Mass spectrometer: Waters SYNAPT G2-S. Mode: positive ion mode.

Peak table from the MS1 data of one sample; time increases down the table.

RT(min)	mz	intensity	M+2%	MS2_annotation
2.92	257.149	2.9e5	-	C12H21N2O4+
2.92	305.110	6.6e4	-
2.92	130.050	3.0e4	-
2.92	147.077	1.2e4	-
2.92	316.211	1.2e4	-
2.92	129.066	1.1e4	-
2.92	137.060	1.1e4	-
2.92	427.193	7.3e3	-
2.92	294.170	7.3e3	-
2.92	111.080	5.8e3	-
2.92	175.148	5.0e3	-
2.92	109.065	4.6e3	-
2.92	281.137	4.1e3	-
2.92	307.115	3.8e3	-
2.92	303.086	2.1e3	-
2.92	289.111	2.1e3	-
2.92	263.128	1.7e3	-
2.97	239.089	1.5e4	-
2.97	399.124	9.0e3	-
2.97	207.100	6.7e3	-
2.97	227.125	4.7e3	-
2.97	197.080	3.7e3	-
2.97	388.231	1.8e3	-
2.97	235.095	1.4e3	-
2.97	169.122	1.3e3	-
3.03	433.235	1.0e5	-
3.03	217.159	8.5e3	-
3.03	451.192	7.8e3	-
3.03	381.115	6.5e3	-
3.03	123.080	5.0e3	-
3.03	151.076	4.0e3	-
3.03	453.207	3.6e3	-
3.03	209.079	3.1e3	-
3.03	467.151	2.7e3	-
3.03	253.143	2.4e3	-
3.03	275.125	2.1e3	-
3.03	339.176	1.8e3	-
3.03	305.185	1.6e3	-
3.03	217.123	1.2e3	-
3.11	425.140	6.2e3	-
3.11	209.115	6.0e3	-
3.11	365.119	5.6e3	-
3.11	225.110	3.5e3	-
3.11	407.129	2.8e3	-
3.11	265.143	2.6e3	-
3.11	469.166	2.6e3	-
3.17	330.227	4.0e4	-
3.17	284.185	3.1e4	-
3.17	272.185	2.8e4	-
3.17	463.156	1.9e4	-
3.17	291.131	1.7e4	-
3.17	269.149	6.5e3	-
3.17	247.132	4.4e3	-
3.17	229.121	3.9e3	-
3.17	265.104	3.4e3	-
3.17	213.112	3.2e3	-
3.17	311.146	2.2e3	-
3.17	107.049	2.0e3	-
3.17	201.128	1.9e3	-
3.17	219.137	1.2e3	-
3.17	302.100	1.1e3	-
3.25	483.144	1.5e4	-
3.25	188.070	5.3e3	-
3.25	130.065	5.1e3	-
3.25	387.161	4.0e3	-
3.25	253.104	3.6e3	-
3.25	309.130	2.8e3	-
3.25	399.163	1.5e3	-
3.25	455.222	1.4e3	-
3.31	346.221	2.0e4	-
3.31	345.150	1.4e4	-
3.31	385.145	1.3e4	-
3.31	287.145	8.4e3	-
3.31	473.197	3.6e3	-
3.31	305.185	2.9e3	-
3.31	301.140	1.2e3	-
3.31	454.209	1.2e3	-
3.39	137.987	3.2e3	-
3.39	334.070	1.3e3	-
3.45	293.146	1.5e4	-
3.45	462.231	1.3e4	-
3.45	411.197	9.1e3	-
3.45	221.078	7.0e3	-
3.45	332.242	6.7e3	-
3.45	237.043	5.8e3	-
3.45	135.080	4.9e3	-
3.45	229.141	3.9e3	-
3.45	243.060	3.5e3	-
3.45	113.964	3.0e3	-
3.45	295.188	2.1e3	-
3.45	163.075	1.6e3	-
3.45	203.107	1.3e3	-
3.51	344.242	1.6e4	-
3.51	330.136	7.3e3	-
3.51	209.938	1.4e3	-
3.59	170.059	5.6e5	-
3.59	115.054	2.2e4	-
3.59	267.120	1.2e4	-
3.59	302.195	8.0e3	-
3.59	358.220	7.6e3	-
3.59	225.043	2.0e3	-
3.59	191.142	1.5e3	-
3.65	483.144	2.9e4	5
3.65	255.119	6.3e3	-
3.65	307.114	4.6e3	-
3.65	249.111	2.7e3	-
3.65	401.140	2.0e3	-
3.65	471.217	1.9e3	-
3.65	209.153	1.9e3	-
3.65	231.100	1.9e3	-
3.65	151.112	1.3e3	-
3.65	267.156	1.2e3	-
3.73	383.129	7.6e4	-
3.73	130.065	9.6e3	-
3.73	207.099	8.1e3	-
3.73	481.129	6.7e3	-
3.73	167.106	3.1e3	-
3.73	473.198	2.0e3	-
3.73	223.096	2.0e3	-
3.73	121.101	1.8e3	-
3.73	165.055	1.7e3	-
3.73	333.062	1.6e3	-
3.73	139.988	1.5e3	-
3.73	405.114	1.5e3	-
3.73	298.049	1.2e3	-
3.78	131.049	7.4e4	-
3.78	103.054	3.8e4	-
3.78	233.116	6.9e3	-
3.78	251.126	5.6e3	-
3.78	118.065	4.7e3	-
3.78	263.089	2.6e3	-
3.78	497.124	2.1e3	-
3.78	253.140	2.0e3	-
3.78	423.121	1.6e3	-
3.78	189.091	1.4e3	-
3.78	273.112	1.2e3	-
3.87	425.176	4.3e3	-
3.87	326.196	2.4e3	-
3.92	358.221	5.9e3	-
3.92	425.143	5.5e3	-
3.92	407.131	2.5e3	-
3.92	126.971	2.5e3	-
3.92	144.992	1.4e3	-
3.92	201.955	1.2e3	-
3.98	399.161	3.9e3	-
3.98	423.126	2.2e3	-
3.98	115.965	1.5e3	-
4.06	274.201	2.1e4	-
4.06	265.104	6.5e3	-
4.06	451.192	3.2e3	-
4.06	471.182	1.5e3	-
4.06	302.195	1.4e3	-
4.06	342.202	1.2e3	-
4.12	328.211	3.6e4	-
4.12	286.201	3.4e3	-
4.12	159.956	2.8e3	-
4.12	221.115	2.3e3	-
4.12	133.065	1.7e3	-
4.12	398.147	1.5e3	-
4.20	409.146	3.4e3	-
4.20	413.141	1.8e3	-
4.34	371.077	4.8e3	-
4.34	177.089	1.5e3	-
4.40	331.156	1.5e3	-
4.40	233.065	1.3e3	-
4.40	189.051	1.2e3	-
4.46	328.139	1.0e4	-
4.46	233.102	1.5e3	-
4.46	371.084	1.4e3	-
4.46	145.070	1.2e3	-
4.54	369.070	7.6e5	-
4.54	311.080	4.3e4	-
4.54	193.019	2.0e4	-
4.54	385.035	1.9e4	-
4.54	135.087	1.7e4	-
4.54	153.094	1.6e4	-
4.54	265.085	1.3e4	-
4.54	193.078	1.2e4	-
4.54	107.062	1.1e4	-
4.54	391.046	1.1e4	-
4.54	184.016	9.1e3	-
4.54	399.992	8.3e3	-
4.54	283.091	8.0e3	-
4.54	431.026	7.7e3	-
4.54	247.078	7.6e3	-
4.54	445.049	5.3e3	-
4.54	275.066	5.2e3	-
4.54	403.000	4.7e3	-
4.54	105.047	2.5e3	-
4.54	118.039	2.4e3	-
4.54	404.995	2.3e3	-
4.54	229.072	2.3e3	-
4.54	172.939	2.1e3	-
4.54	223.084	2.1e3	-
4.54	219.089	2.0e3	-
4.54	163.075	1.8e3	-
4.54	249.093	1.8e3	-
4.54	147.085	1.6e3	-
4.54	165.091	1.5e3	-
4.54	181.082	1.4e3	-
4.54	201.082	1.2e3	-
4.54	119.059	1.2e3	-
4.59	457.102	2.3e3	-
4.59	379.016	1.6e3	-
4.59	235.081	1.5e3	-
4.67	113.939	3.5e3	-
4.67	137.958	3.5e3	46
4.67	126.944	1.6e3	-
4.67	144.961	1.5e3	-
4.73	190.892	1.4e3	-
4.81	115.940	1.5e3	-
4.87	311.012	3.9e3	-
4.87	229.091	3.8e3	-
4.87	159.922	3.5e3	-
4.87	118.061	1.7e3	-
4.87	209.892	1.2e3	-
4.93	305.119	3.4e3	-
4.93	125.070	2.9e3	-
4.93	326.001	1.2e3	-
5.01	181.083	1.1e3	-
5.34	265.142	1.3e4	-
5.34	374.251	5.9e3	-
5.34	123.080	2.7e3	-
5.34	248.135	2.0e3	-
5.34	245.077	1.4e3	-
5.40	126.971	1.7e3	-
5.40	144.102	1.5e3	-
5.40	254.023	1.4e3	-
5.48	170.060	2.7e4	-
5.48	113.963	3.6e3	-
5.48	137.987	3.6e3	49
5.48	159.956	3.1e3	-
5.48	225.148	2.9e3	-
5.48	409.145	2.2e3	-
5.48	118.086	1.8e3	-
5.48	401.176	1.8e3	-
5.48	115.054	1.6e3	-
5.48	114.066	1.6e3	-
5.48	333.062	1.5e3	-
5.48	345.176	1.2e3	-
5.48	163.075	1.1e3	-
5.53	286.200	6.1e4	-
5.53	407.165	6.0e3	-
5.53	308.184	4.1e3	-
5.53	305.184	3.0e3	-
5.53	247.095	2.8e3	-
5.53	227.128	2.7e3	-
5.53	297.166	1.6e3	-
5.61	328.210	8.9e3	-
5.61	345.186	4.2e3	-
5.61	180.102	3.1e3	-
5.61	425.139	2.1e3	-
5.61	295.151	1.2e3	-
5.67	310.200	1.8e5	-
5.67	452.189	4.7e3	-
5.67	698.009	4.5e3	-
5.67	130.049	4.1e3	-
5.75	311.146	3.4e3	-
5.75	411.160	2.7e3	-
5.75	269.135	1.4e3	-
5.81	203.107	2.1e3	-
5.81	149.096	2.0e3	-
5.81	221.116	1.8e3	-
5.81	372.237	1.5e3	-
5.81	191.106	1.4e3	-
5.81	279.092	1.3e3	-
5.81	431.187	1.2e3	-
5.81	792.530	1.2e3	-
6.09	118.040	1.5e3	-
6.15	300.098	3.1e5	-
6.15	313.096	4.3e4	-
6.15	331.096	3.0e4	-
6.15	349.099	8.4e3	-
6.15	507.057	7.4e3	-
6.15	413.015	6.9e3	-
6.15	217.073	3.4e3	-
6.15	115.009	3.2e3	-
6.15	139.057	3.0e3	-
6.15	163.012	2.7e3	-
6.15	277.034	2.6e3	-
6.15	469.017	1.8e3	-
6.15	119.039	1.8e3	-
6.15	117.024	1.5e3	-
6.15	217.037	1.3e3	-
6.15	133.012	1.3e3	-
6.15	305.066	1.3e3	-
6.15	118.019	1.2e3	-
6.15	415.027	1.2e3	-
6.23	457.020	2.0e4	-
6.23	525.060	1.4e4	-
6.23	291.003	1.0e4	-
6.23	205.076	3.5e3	-
6.23	351.002	2.3e3	-
6.23	255.110	2.3e3	-
6.23	187.073	2.2e3	-
6.23	297.049	2.1e3	-
6.23	229.033	2.1e3	-
6.23	203.098	2.0e3	-
6.23	159.054	1.7e3	-
6.23	145.044	1.6e3	-
6.23	135.064	1.4e3	-
6.23	216.946	1.4e3	-
6.23	149.073	1.3e3	-
6.29	310.077	3.5e6	-
6.29	251.027	7.1e4	-
6.29	121.053	1.6e4	-
6.29	358.115	1.2e4	-
6.29	149.037	1.1e4	-
6.29	364.974	4.8e3	-
6.29	167.040	4.5e3	-
6.29	114.021	1.6e3	-
6.29	165.025	1.5e3	-
6.29	244.981	1.4e3	-
6.35	312.091	1.8e5	-
6.35	288.045	9.8e3	-
6.35	200.974	6.7e3	-
6.35	289.103	6.2e3	-
6.35	398.094	5.6e3	-
6.35	253.042	5.3e3	-
6.35	229.050	4.9e3	-
6.35	430.123	4.8e3	-
6.35	412.120	4.7e3	-
6.35	505.037	3.7e3	-
6.35	133.048	3.2e3	-
6.35	354.086	3.2e3	-
6.35	151.052	2.9e3	-
6.35	235.039	1.7e3	-
6.35	310.017	1.7e3	-
6.35	172.907	1.6e3	-
6.35	207.019	1.5e3	-
6.35	161.032	1.4e3	-
6.35	332.929	1.4e3	-
6.35	233.024	1.3e3	-
6.35	175.042	1.1e3	-
6.43	191.030	3.4e3	-
6.43	123.069	2.3e3	-
6.43	147.022	2.1e3	-
6.43	237.055	2.0e3	-
6.43	129.999	1.6e3	-
6.43	147.058	1.5e3	-
6.43	181.013	1.4e3	-
6.43	163.047	1.2e3	-
6.49	549.046	7.7e3	-
6.49	201.084	4.2e3	-
6.49	453.026	3.6e3	-
6.49	161.068	2.0e3	-
6.49	237.091	2.0e3	-
6.49	162.049	1.1e3	-
6.57	135.029	3.3e3	-
6.57	467.009	1.2e3	-
6.63	189.091	2.4e3	-
6.77	317.250	6.1e3	-
6.77	237.185	2.5e3	-
6.77	275.161	1.8e3	-
6.77	175.111	1.4e3	-
6.77	149.096	1.3e3	-
6.77	131.086	1.3e3	-
6.77	373.272	1.2e3	-
6.83	358.257	2.3e4	-
6.83	237.148	8.7e3	-
6.83	319.189	4.4e3	-
6.83	357.277	3.8e3	-
6.83	165.090	2.4e3	-
6.83	495.218	2.3e3	-
6.83	591.313	2.0e3	-
6.83	487.226	1.7e3	-
6.83	271.205	1.6e3	-
6.83	161.133	1.6e3	-
6.83	455.187	1.2e3	-
6.83	465.209	1.2e3	-
6.91	430.293	6.0e3	-
6.91	651.368	4.1e3	-
6.91	118.086	1.5e3	-
6.91	114.066	1.4e3	-
6.91	113.963	1.4e3	-
6.97	328.247	1.5e5	-
6.97	553.291	1.0e5	-
6.97	251.127	2.0e4	-
6.97	415.192	1.1e4	-
6.97	414.298	1.1e4	-
6.97	340.247	7.6e3	-
6.97	435.197	5.1e3	-
6.97	485.233	4.9e3	-
6.97	441.208	4.6e3	-
6.97	261.109	2.5e3	-
6.97	465.242	2.2e3	-
6.97	511.249	2.2e3	-
6.97	265.177	1.4e3	-
7.05	255.210	1.3e4	-
7.05	489.243	7.5e3	-
7.05	163.148	3.5e3	-
7.05	437.212	3.4e3	-
7.05	413.176	2.4e3	-
7.05	631.342	1.9e3	-
7.05	251.163	1.6e3	-
7.05	523.247	1.4e3	-
7.11	479.222	9.8e3	-
7.11	299.236	7.3e3	-
7.11	223.169	1.2e3	-
7.19	555.307	1.6e4	-
